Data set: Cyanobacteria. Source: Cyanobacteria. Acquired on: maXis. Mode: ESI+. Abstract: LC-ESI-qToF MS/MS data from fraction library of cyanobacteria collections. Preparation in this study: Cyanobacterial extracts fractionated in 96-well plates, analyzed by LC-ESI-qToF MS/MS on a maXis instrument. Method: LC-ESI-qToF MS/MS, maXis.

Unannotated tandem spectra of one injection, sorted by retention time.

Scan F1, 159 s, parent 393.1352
101.0043 49%, 113.1326 54%, 149.0231 100%, 150.0284 55%, 166.9972 49%, 167.0320 49%, 194.0107 47%, 194.1105 44%
206.9462 41%, 207.0350 60%, 233.1541 44%, 237.9363 48%, 252.9475 40%, 275.0565 43%, 285.1396 48%, 288.0467 39%
296.9624 66%, 311.1628 47%, 323.1430 55%, 331.2084 52%, 351.0550 39%, 352.2270 41%, 355.0483 46%, 365.6696 66%
375.1436 41%, 379.2709 43%, 391.2173 44%, 391.3157 48%

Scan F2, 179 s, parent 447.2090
143.0790 46%, 155.0658 48%, 161.1326 49%, 163.0986 45%, 189.0920 44%, 199.0367 55%, 209.1845 45%, 227.1227 44%
235.0992 46%, 235.1266 43%, 243.1357 49%, 247.1514 53%, 259.0916 43%, 283.1435 49%, 293.1884 50%, 331.0521 46%
331.1448 44%, 367.0666 45%, 369.1663 44%, 371.1494 64%, 372.0891 47%, 373.1646 45%, 395.6646 44%, 399.1552 44%
411.1946 46%, 420.8536 48%, 429.2303 85%, 445.1776 100%

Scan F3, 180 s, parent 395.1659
131.0866 86%, 138.1037 71%, 139.0700 70%, 150.0648 78%, 151.1123 94%, 152.0358 94%, 167.0692 73%, 177.0117 84%
193.0860 75%, 197.0070 71%, 202.1680 87%, 203.1095 95%, 203.1736 70%, 208.1042 89%, 209.1129 71%, 230.0925 100%
255.1579 78%, 258.1064 89%, 265.1385 79%, 315.1910 70%, 319.1812 71%, 319.9602 83%, 321.1394 83%, 322.1635 73%
323.1929 70%, 348.9818 87%, 355.1907 78%, 393.2285 86%

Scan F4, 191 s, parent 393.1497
135.1198 25%, 149.0232 26%, 159.0784 24%, 167.0536 28%, 169.0967 25%, 173.1048 31%, 193.0915 33%, 195.1179 25%
204.1077 24%, 210.1282 31%, 211.0913 23%, 223.1284 34%, 234.0602 29%, 237.1265 23%, 243.0708 31%, 249.1389 25%
254.1481 26%, 266.7446 27%, 268.9492 24%, 270.8943 29%, 307.1426 24%, 339.2007 29%, 345.1625 24%, 358.2194 27%
359.1786 28%, 374.1970 32%, 390.2013 42%, 391.2053 100%

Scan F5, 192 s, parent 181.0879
55.8977 9%, 95.0843 29%, 96.0374 12%, 97.9704 11%, 97.9953 9%, 101.0038 31%, 105.0708 15%, 107.0858 53%
108.0873 11%, 111.0427 20%, 115.0565 14%, 117.0681 21%, 119.0845 16%, 121.0634 33%, 121.0995 36%, 125.0566 28%
128.0470 12%, 134.9741 12%, 135.1163 91%, 139.0740 17%, 140.9924 10%, 145.0991 28%, 148.0827 10%, 153.1278 15%
163.0099 9%, 163.1114 100%, 163.9716 16%, 177.0302 9%

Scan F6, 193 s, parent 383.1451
131.0819 8%, 135.0782 8%, 142.0765 10%, 143.9970 9%, 151.0731 9%, 157.0944 8%, 199.0397 10%, 203.1031 100%
204.1070 27%, 206.1111 9%, 212.0870 9%, 221.1155 25%, 237.0798 8%, 258.0616 8%, 259.0950 9%, 262.0983 10%
280.0951 10%, 283.0835 8%, 290.1914 8%, 303.1490 8%, 313.2086 9%, 324.0841 9%, 326.9993 8%, 341.1017 9%
351.2340 10%, 354.1525 8%, 376.8177 12%, 381.1357 8%

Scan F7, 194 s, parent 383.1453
113.0605 5%, 122.0596 5%, 162.9717 5%, 163.0759 6%, 170.1098 4%, 171.1001 4%, 177.1016 4%, 179.0639 5%
180.9808 5%, 191.0535 5%, 201.0860 6%, 203.1022 100%, 204.1082 27%, 215.0092 5%, 223.1314 5%, 240.9905 5%
241.9799 5%, 255.1164 4%, 283.1436 6%, 297.0993 6%, 297.1610 5%, 327.0819 6%, 339.1273 6%, 341.1701 5%
361.1515 5%, 362.1808 5%, 381.1992 4%, 381.2454 5%

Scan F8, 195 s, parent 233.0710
97.9835 49%, 119.0883 49%, 139.1086 50%, 141.0586 48%, 143.0816 90%, 145.1166 48%, 158.1437 51%, 159.0207 52%
163.0718 100%, 164.0710 54%, 167.1206 59%, 171.0455 53%, 173.0185 68%, 175.0318 49%, 179.0001 49%, 181.0692 63%
189.1230 48%, 190.0676 66%, 193.1176 92%, 197.1215 51%, 199.1044 52%, 200.0798 67%, 204.0964 67%, 210.1125 67%
210.9584 49%, 213.1054 53%, 224.1044 49%, 231.1440 57%

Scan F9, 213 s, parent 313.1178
135.0434 51%, 135.0735 52%, 149.0985 52%, 165.1226 49%, 185.0182 51%, 185.0947 56%, 195.1178 49%, 201.0839 55%
204.0223 48%, 207.0862 53%, 221.1206 53%, 223.1349 48%, 230.9593 54%, 231.1226 60%, 237.1386 83%, 237.9697 49%
246.1984 55%, 248.9786 59%, 258.0135 49%, 259.1750 68%, 265.0961 49%, 267.9286 48%, 271.1398 48%, 285.1661 60%
298.8647 49%, 311.1631 78%, 311.1875 100%, 311.2128 49%

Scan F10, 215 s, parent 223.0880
111.0408 56%, 124.9811 56%, 131.0798 54%, 135.0783 57%, 139.0078 56%, 140.1409 58%, 143.9613 73%, 148.9263 56%
149.0241 57%, 149.1279 56%, 152.9524 100%, 154.1038 52%, 161.1305 52%, 162.9729 89%, 165.0948 86%, 169.0296 53%
171.0014 66%, 180.0809 66%, 181.9862 85%, 189.1307 53%, 192.9618 53%, 194.0496 59%, 195.1460 56%, 198.9558 58%
220.9583 57%, 221.0471 56%, 221.1169 70%, 221.1592 56%

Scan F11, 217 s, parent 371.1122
126.1069 23%, 129.9840 22%, 135.0042 26%, 161.1297 24%, 171.0560 26%, 171.1132 26%, 174.0303 26%, 199.1494 22%
233.1574 25%, 237.1604 25%, 250.0632 27%, 253.1563 22%, 262.1661 27%, 268.2613 100%, 271.0385 23%, 285.0690 28%
293.0833 26%, 293.1480 25%, 293.2094 27%, 297.1338 22%, 300.1219 24%, 301.2225 23%, 304.1685 27%, 306.8744 22%
311.9353 26%, 324.9517 25%, 329.0175 26%, 369.2012 44%

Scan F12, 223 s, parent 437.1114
152.0800 59%, 158.0186 59%, 173.0814 59%, 177.1283 64%, 182.8838 65%, 201.0098 60%, 213.0967 85%, 229.1457 64%
234.1304 56%, 241.0741 57%, 241.9957 63%, 282.0936 56%, 288.9185 71%, 301.1707 59%, 315.1733 56%, 320.1952 57%
326.9203 69%, 328.1050 57%, 330.0723 80%, 332.1624 63%, 342.2310 57%, 350.1797 57%, 363.1815 55%, 390.8867 66%
408.1023 57%, 413.0493 56%, 434.2834 65%, 435.2274 100%

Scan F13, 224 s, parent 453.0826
107.9696 78%, 173.0867 77%, 175.0688 70%, 200.0011 62%, 204.0681 78%, 205.0756 67%, 210.0924 68%, 214.0622 65%
223.1286 78%, 225.0886 90%, 227.0782 63%, 251.1248 65%, 269.1844 72%, 273.1104 77%, 275.0433 68%, 287.1221 70%
297.1476 100%, 307.1499 73%, 313.1631 72%, 327.1111 70%, 344.9457 75%, 373.1999 63%, 383.1909 67%, 391.1977 73%
433.2350 65%, 434.8517 68%, 450.1619 67%, 451.1886 72%

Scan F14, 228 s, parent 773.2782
128.9517 7%, 179.8959 6%, 226.9453 6%, 322.0709 5%, 385.1371 5%, 385.8286 5%, 406.9578 4%, 432.1135 5%
437.1905 100%, 438.1967 24%, 438.9348 4%, 439.2008 10%, 440.2000 7%, 453.1596 8%, 455.3107 5%, 464.2405 4%
521.4018 5%, 547.2583 6%, 564.7206 5%, 593.1037 7%, 642.1386 5%, 751.0260 6%, 771.4125 4%

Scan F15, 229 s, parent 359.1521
123.1128 63%, 135.9793 76%, 137.0557 61%, 147.0647 61%, 148.9747 82%, 153.0926 87%, 161.0900 69%, 163.0709 69%
169.0657 70%, 176.9059 64%, 190.0868 67%, 191.0977 79%, 212.9951 72%, 220.9375 61%, 223.0869 67%, 251.0806 70%
267.2714 61%, 279.1603 70%, 288.9286 64%, 309.0952 67%, 315.1874 63%, 317.1050 63%, 331.9946 100%, 341.2121 63%
343.2588 79%, 357.0832 73%, 357.2165 73%, 357.3578 66%

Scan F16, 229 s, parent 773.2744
259.1656 7%, 286.9669 7%, 288.9219 6%, 295.0863 8%, 301.1845 6%, 309.1267 6%, 357.1960 9%, 359.2199 10%
361.1555 7%, 406.9495 6%, 418.1848 8%, 436.1055 9%, 436.1429 8%, 437.1928 100%, 438.1953 54%, 439.1191 7%
439.1988 14%, 441.0142 7%, 463.7216 7%, 465.7720 7%, 471.2676 7%, 486.8716 8%, 496.7693 9%, 496.8846 7%
554.2577 10%, 612.8865 7%, 628.8459 7%, 692.4552 6%

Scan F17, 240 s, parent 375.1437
105.0677 38%, 135.0850 39%, 139.8793 37%, 143.0839 40%, 145.0159 30%, 159.0808 34%, 161.0620 33%, 161.0923 31%
182.0503 33%, 189.0948 38%, 193.1937 33%, 199.1183 30%, 214.9128 32%, 220.9313 36%, 221.1147 31%, 222.2405 43%
223.1253 30%, 259.1365 31%, 263.1655 30%, 265.1317 49%, 298.9254 30%, 305.9128 36%, 308.2385 33%, 318.1331 32%
351.2040 34%, 359.2490 43%, 373.1971 100%, 373.2708 38%

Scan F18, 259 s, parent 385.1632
109.0993 71%, 131.0957 77%, 136.9742 82%, 143.9517 71%, 145.0999 87%, 148.1138 100%, 152.9621 61%, 163.1141 71%
169.0993 74%, 187.1219 60%, 191.0152 65%, 193.9718 66%, 202.0237 63%, 221.1149 71%, 227.8944 77%, 231.9645 71%
249.0259 69%, 261.1747 63%, 275.2049 73%, 287.1591 66%, 304.0852 66%, 306.1358 61%, 313.0749 73%, 330.9150 73%
345.1968 63%, 377.9582 68%, 383.1877 74%, 383.3275 66%

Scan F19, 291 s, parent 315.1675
101.0020 41%, 107.9610 26%, 123.1125 33%, 135.0063 39%, 135.0780 34%, 149.0570 54%, 162.9740 27%, 167.0071 30%
171.0322 39%, 198.9637 30%, 231.9156 28%, 233.0837 28%, 249.9117 31%, 257.9813 51%, 267.0530 28%, 269.0434 30%
269.1871 28%, 272.1365 45%, 276.0897 29%, 276.1690 36%, 277.0162 34%, 279.2495 45%, 289.0295 29%, 290.9711 37%
291.0967 41%, 295.1130 29%, 313.1277 100%, 313.2131 87%

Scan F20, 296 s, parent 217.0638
102.0931 70%, 124.1173 51%, 134.9581 54%, 144.0911 89%, 154.0964 62%, 171.0327 75%, 172.9925 72%, 176.9060 54%
179.0615 56%, 185.0727 54%, 191.0896 61%, 196.0922 62%, 201.1312 58%, 211.1407 89%, 215.0929 100%, 215.1180 66%

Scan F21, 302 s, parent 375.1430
148.0507 21%, 154.9296 31%, 165.0561 27%, 191.0782 19%, 201.0405 19%, 217.1208 18%, 219.1014 23%, 236.9793 18%
255.1004 19%, 262.1593 26%, 265.1608 23%, 274.1954 22%, 277.0844 33%, 278.0787 22%, 279.1466 21%, 287.9247 25%
295.0859 23%, 295.1235 20%, 295.1611 19%, 303.1868 19%, 305.1753 21%, 307.8787 19%, 317.1648 19%, 331.1789 19%
337.2939 27%, 354.1822 18%, 373.1981 100%, 373.2659 38%

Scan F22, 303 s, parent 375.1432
109.0679 33%, 143.0933 20%, 145.0062 20%, 158.9611 22%, 163.1240 28%, 174.0247 20%, 178.1224 21%, 179.0717 28%
196.8950 20%, 229.0489 22%, 230.8896 22%, 235.8869 22%, 248.9501 30%, 258.8865 20%, 265.1348 20%, 277.0845 59%
278.0903 47%, 289.9202 21%, 297.9433 21%, 298.9485 21%, 314.1774 22%, 326.8873 24%, 331.1947 20%, 342.1825 20%
346.9619 21%, 347.1658 23%, 372.1715 20%, 373.1973 100%

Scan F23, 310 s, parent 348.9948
123.1261 47%, 147.0768 39%, 149.0622 100%, 154.0864 55%, 157.9286 52%, 174.1327 46%, 174.8976 57%, 174.9476 40%
175.1056 41%, 183.0722 47%, 194.0356 57%, 199.1129 54%, 220.9286 40%, 233.1419 59%, 244.1424 60%, 248.1350 44%
287.0243 41%, 288.9287 54%, 289.0759 41%, 290.2560 59%, 295.1342 42%, 305.2488 44%, 323.1608 44%, 346.2107 54%
347.0368 38%, 347.1776 42%, 347.2285 51%, 347.2926 43%

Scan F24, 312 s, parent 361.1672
147.1129 15%, 158.9630 50%, 161.1051 21%, 165.1662 18%, 193.1579 17%, 223.1492 15%, 226.9450 34%, 232.1039 28%
239.1377 13%, 241.1655 23%, 253.1530 19%, 253.1974 17%, 263.9507 18%, 271.8351 16%, 273.1884 17%, 282.2940 15%
283.1806 18%, 297.2023 18%, 298.1910 14%, 328.1445 19%, 345.2374 15%, 347.2664 15%, 359.0975 20%, 359.1340 15%
359.2172 100%, 361.1640 22%

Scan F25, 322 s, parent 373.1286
120.0478 8%, 159.0758 12%, 175.9781 7%, 187.0701 7%, 194.1283 7%, 209.1099 8%, 209.9971 7%, 234.1150 8%
249.1483 7%, 249.9876 8%, 274.9902 7%, 287.0645 8%, 287.1690 7%, 289.1788 11%, 301.1768 12%, 303.1628 8%
305.1547 7%, 317.1783 12%, 329.1709 100%, 330.1732 22%, 340.1689 8%, 343.2143 8%, 355.4118 9%, 358.2092 10%
359.1276 7%, 370.2264 8%, 371.1596 19%, 371.2356 7%

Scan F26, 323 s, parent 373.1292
108.0501 12%, 159.0733 20%, 165.0895 13%, 169.1588 11%, 194.0382 15%, 194.1268 10%, 209.1099 12%, 223.1367 12%
233.9263 12%, 243.8252 14%, 271.1760 10%, 279.1706 11%, 287.1629 11%, 288.0532 11%, 289.1882 14%, 301.1747 11%
318.2148 10%, 329.1696 100%, 329.2109 14%, 330.1742 27%, 335.1124 13%, 355.2205 11%, 357.1169 13%, 357.2003 25%
358.2115 11%, 359.2370 12%, 371.1642 39%, 371.2165 24%

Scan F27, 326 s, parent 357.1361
90.9754 64%, 103.0520 67%, 105.0390 100%, 119.0863 62%, 133.0597 70%, 141.0701 58%, 165.0559 70%, 191.1358 67%
196.1083 74%, 199.0703 62%, 207.1318 64%, 244.9913 68%, 251.1746 70%, 253.1684 62%, 288.8637 75%, 288.9284 70%
292.9294 83%, 315.1531 81%, 315.2303 68%, 316.0386 84%, 316.1447 59%, 318.2001 64%, 336.2018 86%, 341.2444 59%
354.2343 59%, 354.9300 64%, 355.1149 74%, 355.2729 65%

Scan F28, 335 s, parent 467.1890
98.1036 31%, 125.0898 29%, 210.1497 29%, 226.1702 29%, 262.9350 45%, 268.1435 32%, 291.2259 42%, 297.7717 38%
301.2079 57%, 313.1766 36%, 315.2291 54%, 316.2370 48%, 332.9628 31%, 341.2410 41%, 355.0102 35%, 365.1723 29%
390.8939 34%, 391.8111 42%, 396.2783 41%, 400.2651 37%, 403.8080 36%, 408.3348 31%, 422.2794 29%, 427.3031 45%
437.1859 34%, 449.2078 37%, 449.2646 29%, 465.2576 100%

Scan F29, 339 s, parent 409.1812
139.0054 55%, 144.1069 65%, 145.0999 58%, 157.0970 65%, 159.0734 60%, 161.1361 60%, 175.0818 60%, 190.0785 61%
201.0859 54%, 210.1557 54%, 211.0856 65%, 215.1059 59%, 239.1347 60%, 253.1246 80%, 279.1968 74%, 283.1740 63%
294.9290 61%, 307.1864 80%, 308.1968 81%, 311.7139 63%, 320.2057 81%, 348.9073 59%, 352.2865 70%, 375.2281 66%
377.2312 55%, 393.1913 58%, 398.2459 65%, 407.2071 100%

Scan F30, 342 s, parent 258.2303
93.0694 26%, 95.0804 23%, 112.9653 24%, 119.9561 22%, 121.0833 26%, 127.9051 20%, 132.9864 24%, 165.1252 22%
167.1436 22%, 173.1492 26%, 179.1757 27%, 182.1550 20%, 198.0639 25%, 198.9975 50%, 199.1463 26%, 201.9642 34%
203.1779 31%, 216.0520 22%, 230.0077 23%, 234.0509 22%, 234.0722 30%, 238.0329 28%, 239.1447 26%, 240.2682 23%
243.2215 31%, 256.2583 58%, 256.2987 100%

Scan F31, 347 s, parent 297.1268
107.0843 76%, 111.0678 74%, 123.1149 81%, 148.0725 67%, 149.0280 91%, 158.9632 66%, 161.0923 74%, 162.0990 79%
176.9401 66%, 178.1039 67%, 178.9467 86%, 181.0851 66%, 181.1521 72%, 184.0398 100%, 196.1002 69%, 211.0479 69%
214.9245 90%, 216.0666 64%, 255.1354 71%, 256.2554 71%, 258.2404 67%, 264.8402 74%, 267.1151 81%, 274.1955 76%
276.2851 97%, 277.1788 72%, 281.0549 90%, 295.2169 91%

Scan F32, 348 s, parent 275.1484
111.0809 29%, 113.0964 17%, 119.0852 21%, 121.1017 25%, 133.1126 17%, 135.0802 53%, 135.1196 27%, 136.0823 17%
145.0986 29%, 147.1209 25%, 149.0959 17%, 158.1059 17%, 159.1142 27%, 171.1139 33%, 173.1287 49%, 175.1456 27%
181.1207 42%, 184.9910 18%, 191.1434 100%, 192.1457 31%, 199.1518 27%, 213.1592 25%, 214.1705 19%, 215.1782 34%
217.1564 30%, 233.1050 18%, 257.1885 43%, 273.1646 27%

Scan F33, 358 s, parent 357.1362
111.0636 44%, 119.0665 48%, 119.0860 61%, 132.9979 58%, 133.0667 50%, 145.1045 60%, 155.0981 71%, 187.9910 63%
233.8349 44%, 238.1754 50%, 256.1471 56%, 263.1623 58%, 275.1881 52%, 278.1668 43%, 293.7374 65%, 295.1714 57%
299.1606 44%, 313.2085 50%, 314.8657 58%, 320.2268 55%, 323.8476 45%, 336.9579 58%, 337.2282 50%, 340.1394 48%
341.1787 52%, 349.2231 62%, 355.1969 100%, 355.2581 81%

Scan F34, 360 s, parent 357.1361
118.0761 56%, 153.1267 48%, 155.9565 46%, 159.1207 76%, 166.1006 58%, 207.0974 44%, 220.9302 69%, 221.9289 45%
237.8774 46%, 238.1537 59%, 273.1845 64%, 279.1858 59%, 286.9494 55%, 287.1551 46%, 288.1439 63%, 288.9207 96%
291.1883 44%, 295.2975 51%, 299.9041 43%, 306.0516 45%, 308.8632 52%, 315.2326 46%, 321.2456 51%, 323.9832 46%
340.1499 48%, 355.2030 100%, 355.2435 65%, 355.2745 52%

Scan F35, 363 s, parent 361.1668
95.0823 40%, 98.9747 37%, 132.1067 41%, 140.9143 33%, 158.0259 40%, 158.9636 50%, 185.1400 45%, 191.0809 42%
209.1097 39%, 226.9590 61%, 235.0535 33%, 235.1389 37%, 240.1324 40%, 248.8969 44%, 255.1671 40%, 265.9585 37%
293.1987 34%, 298.9575 50%, 305.1946 34%, 321.1782 39%, 322.0881 38%, 337.1075 56%, 345.2371 35%, 352.1218 39%
358.1981 34%, 359.1010 67%, 359.1538 77%, 359.2138 100%

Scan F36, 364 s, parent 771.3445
142.0503 65%, 156.9521 72%, 158.9602 62%, 218.0775 60%, 226.9439 75%, 266.1271 63%, 268.9684 100%, 286.2455 75%
297.1779 74%, 307.1946 63%, 313.1776 80%, 351.1888 65%, 374.1568 69%, 382.0925 63%, 397.1779 66%, 404.2358 60%
488.9453 62%, 584.8977 62%, 653.1506 63%, 674.1045 68%, 707.7957 68%, 708.2457 65%, 709.7504 74%, 750.5149 68%
751.5914 62%, 768.4536 63%, 768.5123 66%, 769.4245 65%

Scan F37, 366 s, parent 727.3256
129.9814 75%, 135.0016 70%, 201.0940 58%, 226.9487 68%, 256.2934 62%, 259.1747 97%, 275.1251 71%, 292.1637 59%
301.1770 67%, 309.1891 70%, 321.9058 59%, 345.1703 65%, 347.1880 57%, 351.1813 74%, 356.1994 80%, 389.2118 62%
409.2358 58%, 431.9179 61%, 454.2359 58%, 505.8655 78%, 508.8909 58%, 525.3516 59%, 554.7485 61%, 602.4915 64%
688.0521 62%, 723.3990 61%, 724.5066 100%, 725.5440 58%

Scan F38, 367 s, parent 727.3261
187.1595 98%, 213.0728 63%, 226.9455 65%, 265.1021 63%, 274.1851 74%, 289.1375 85%, 298.9639 68%, 325.1014 68%
343.2245 65%, 357.2062 78%, 373.2102 69%, 401.0651 72%, 418.1958 85%, 425.9052 74%, 465.8291 86%, 477.2243 68%
497.2646 66%, 523.8699 68%, 564.1182 66%, 598.2687 83%, 636.7192 71%, 650.7264 74%, 662.4019 65%, 663.3189 72%
664.8007 74%, 701.1669 69%, 708.3773 83%, 725.5219 100%

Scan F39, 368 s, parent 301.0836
101.9440 41%, 119.0836 48%, 133.1069 61%, 141.0629 35%, 159.1147 42%, 165.1376 36%, 171.1101 36%, 202.0996 42%
219.0274 37%, 231.8548 46%, 241.1167 51%, 245.0754 59%, 250.1160 49%, 253.0258 36%, 256.1466 47%, 257.2209 50%
258.2495 35%, 259.0976 35%, 259.1232 39%, 259.2802 37%, 260.3001 35%, 268.9355 38%, 283.0460 47%, 299.1153 40%
299.1566 36%, 299.2032 100%, 299.2599 47%, 299.3011 45%

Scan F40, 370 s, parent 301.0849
95.0474 38%, 99.0440 45%, 111.1224 40%, 129.0509 43%, 143.0791 48%, 147.1152 46%, 170.9979 38%, 176.0651 37%
179.1795 46%, 183.1231 37%, 187.0700 39%, 215.1813 42%, 219.9475 51%, 230.9502 37%, 239.1191 43%, 241.0028 46%
242.1254 45%, 243.1296 41%, 254.9066 38%, 259.1269 38%, 265.0443 42%, 265.0896 44%, 272.1072 45%, 284.2898 38%
285.2333 42%, 296.1671 39%, 299.1973 100%, 301.0840 57%

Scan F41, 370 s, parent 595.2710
107.9694 71%, 151.0314 64%, 155.0659 80%, 184.1045 57%, 199.1407 57%, 200.0993 71%, 202.1310 75%, 287.2161 57%
311.1623 85%, 315.1899 62%, 316.1911 62%, 317.2287 77%, 319.2342 100%, 351.7971 80%, 357.1994 62%, 395.1900 67%
439.0394 92%, 460.9401 61%, 466.8672 80%, 479.0264 67%, 485.2962 61%, 487.2180 64%, 509.2751 77%, 512.3085 69%
571.3541 77%, 593.2313 52%

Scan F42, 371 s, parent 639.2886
219.0897 27%, 250.1071 30%, 257.0779 30%, 288.9250 26%, 311.1659 29%, 325.1846 43%, 346.1659 37%, 346.3029 34%
359.1614 29%, 359.2217 100%, 361.1877 31%, 363.2512 26%, 409.8403 34%, 413.0409 28%, 424.8965 30%, 442.2222 33%
447.2030 27%, 463.2671 31%, 480.9185 27%, 554.3075 28%, 554.9132 34%, 569.1305 29%, 569.3187 46%, 578.9176 32%
606.3763 28%, 613.1027 31%, 616.7886 27%, 637.4205 34%

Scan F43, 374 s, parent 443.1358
137.0577 21%, 145.0947 20%, 147.0643 23%, 165.0891 22%, 168.0320 18%, 177.1596 21%, 200.1525 19%, 210.1207 23%
215.1343 20%, 237.1138 20%, 249.1666 19%, 257.2274 19%, 263.0941 19%, 264.9305 18%, 270.9167 20%, 279.1496 19%
288.9211 19%, 317.1999 19%, 325.1913 26%, 329.1249 22%, 371.2525 18%, 384.1954 23%, 397.9115 21%, 399.1707 20%
399.2249 23%, 407.2576 18%, 409.2849 22%, 441.2594 100%

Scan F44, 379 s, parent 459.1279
109.1034 14%, 121.0768 12%, 125.0922 13%, 132.9888 23%, 135.1152 13%, 169.0683 14%, 177.0911 12%, 177.1093 11%
216.9480 14%, 217.0828 14%, 233.0689 13%, 233.1506 100%, 234.1550 12%, 244.9046 14%, 249.0487 28%, 263.1605 14%
273.1423 13%, 279.1436 12%, 315.1824 23%, 315.8766 12%, 333.1084 15%, 391.2249 12%, 391.2643 15%, 395.8788 13%
424.7696 12%, 435.8228 13%, 441.3242 12%, 457.2749 13%

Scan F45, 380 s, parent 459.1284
121.0592 10%, 131.0485 9%, 132.9795 9%, 151.0485 10%, 175.0781 12%, 177.1012 11%, 189.0455 13%, 203.1763 10%
217.1296 12%, 219.1132 9%, 233.1485 100%, 234.1546 10%, 247.2172 11%, 249.1796 9%, 254.1352 9%, 263.1580 25%
291.2308 10%, 315.1775 20%, 328.1227 11%, 332.1465 10%, 357.1956 10%, 383.1008 11%, 385.1989 11%, 390.9453 9%
441.2059 10%, 441.3131 11%, 445.9960 9%, 457.2703 39%

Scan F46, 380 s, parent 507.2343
134.1039 62%, 139.0733 72%, 141.0537 58%, 166.0931 61%, 177.1148 72%, 178.0721 57%, 217.1941 66%, 231.1377 63%
232.1037 61%, 235.0322 64%, 243.1172 100%, 263.1752 78%, 276.1528 80%, 277.0798 62%, 287.1492 62%, 288.9283 53%
300.9908 66%, 304.8904 55%, 313.0993 57%, 338.1569 71%, 417.2327 55%, 420.2417 57%, 428.3446 59%, 434.2662 79%
434.9880 57%, 436.1466 72%, 446.4206 66%, 485.3093 57%

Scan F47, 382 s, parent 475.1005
137.0256 86%, 151.1099 59%, 153.1248 59%, 176.0390 59%, 195.1126 71%, 200.0772 78%, 234.1001 67%, 241.0496 58%
242.1599 78%, 249.0513 67%, 258.0715 83%, 264.1320 77%, 283.1374 78%, 303.2290 72%, 309.1864 65%, 341.2087 77%
345.1528 59%, 360.8610 84%, 363.2272 71%, 391.0247 71%, 435.8732 59%, 456.2538 65%, 457.2701 100%, 460.2150 65%
461.2230 90%, 473.1980 74%, 473.2993 94%, 473.3560 86%

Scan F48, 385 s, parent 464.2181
95.0804 40%, 111.0469 46%, 119.0817 39%, 199.0920 73%, 215.9409 49%, 223.1313 41%, 242.1719 45%, 257.0524 43%
262.9203 40%, 263.1613 40%, 276.1363 49%, 276.2388 47%, 289.1787 42%, 308.2001 46%, 315.1518 41%, 327.2366 46%
329.1977 47%, 358.9239 40%, 373.1187 39%, 377.2310 39%, 397.8923 41%, 401.9232 42%, 405.2930 43%, 411.9093 41%
419.2512 44%, 447.2492 100%, 449.2643 40%, 461.2155 77%

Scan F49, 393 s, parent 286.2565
99.1191 37%, 103.0722 32%, 108.0892 34%, 110.1052 32%, 120.9825 28%, 125.0964 35%, 131.0817 33%, 135.0872 28%
137.1277 32%, 157.0967 32%, 190.0891 31%, 193.1520 35%, 196.1306 35%, 220.9399 38%, 223.0567 45%, 233.0685 30%
235.1051 44%, 249.1510 28%, 254.0430 32%, 257.1190 40%, 257.1700 32%, 263.7142 30%, 267.2383 36%, 268.2666 34%
268.2948 31%, 284.2559 33%, 284.2910 95%, 284.3284 100%

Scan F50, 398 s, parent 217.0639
121.1008 89%, 130.0769 67%, 133.1014 70%, 142.1215 87%, 143.0815 93%, 147.0766 100%, 176.9666 87%, 215.0850 65%

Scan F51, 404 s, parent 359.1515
100.0604 57%, 137.0812 64%, 149.0620 54%, 159.1209 51%, 171.1207 51%, 187.1026 54%, 192.1082 61%, 210.8339 54%
217.1266 56%, 218.2157 56%, 220.9358 59%, 221.1132 64%, 226.9489 55%, 230.1223 60%, 231.1339 100%, 235.1252 51%
238.8698 65%, 279.2031 55%, 289.1732 52%, 295.1884 59%, 302.1448 65%, 302.9166 51%, 303.2873 52%, 316.1577 55%
347.6852 62%, 356.2146 52%, 357.2019 64%, 357.2857 51%
